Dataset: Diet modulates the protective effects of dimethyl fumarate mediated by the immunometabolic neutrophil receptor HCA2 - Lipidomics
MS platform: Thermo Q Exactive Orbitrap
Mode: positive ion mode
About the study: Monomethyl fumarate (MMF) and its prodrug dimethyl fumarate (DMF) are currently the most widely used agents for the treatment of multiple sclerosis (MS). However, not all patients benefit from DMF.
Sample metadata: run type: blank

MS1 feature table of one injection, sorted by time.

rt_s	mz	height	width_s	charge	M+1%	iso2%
2183	523.864	2.4e4	11	-	-	-
2183	832.240	2.2e4	12	-	-	-
2184	693.713	7.1e4	339	-	-	-
2184	922.756	2.3e4	10	-	-	-
2184	1048.784	2.2e4	15	-	-	-
2187	954.836	2.3e4	12	-	-	-
2187	1168.746	2.2e4	22	-	-	-
2187	579.578	2.2e4	46	-	-	-
2188	576.589	8.9e4	355	-	-	-
2188	466.470	3.2e4	159	-	-	-
2188	1033.044	2.4e4	60	-	-	-
2189	436.433	4.1e4	334	-	-	-
2192	833.869	2.5e4	77	-	-	-
2193	749.776	4.5e4	191	-	-	-
2193	802.826	2.3e4	9	-	-	-
2195	575.520	5.6e4	573	-	-	-
2195	610.621	3.8e4	249	-	-	-
2195	595.604	3.3e4	204	-	-	-
2195	660.616	2.5e4	127	-	-	-
2195	651.666	2.3e4	55	-	-	-
2195	789.748	2.3e4	13	-	-	-
2196	621.562	1.1e5	719	-	-	-
2196	535.527	3.7e4	275	-	-	-
2196	451.451	3.0e4	395	-	-	-
2196	626.844	2.5e4	10	-	-	-
2199	554.560	4.6e4	299	-	-	-
2200	526.528	3.4e4	249	-	-	-
2203	1328.764	3.2e5	8	1	40	-
2203	662.906	2.9e5	10	-	-	-
2203	1274.794	2.7e5	8	1	30	-
2203	1206.807	2.7e5	8	-	-	-
2203	594.919	2.5e5	11	-	-	-
2203	1022.820	2.4e5	11	-	-	-
2203	947.824	2.4e5	7	-	-	-
2203	954.833	2.3e5	8	-	-	-
2203	458.943	2.3e5	8	-	-	-
2203	1396.752	2.3e5	10	1	45	-
2203	913.830	2.2e5	10	-	-	-
2203	1246.760	2.2e5	8	-	-	-
2203	510.506	2.2e5	191	-	-	-
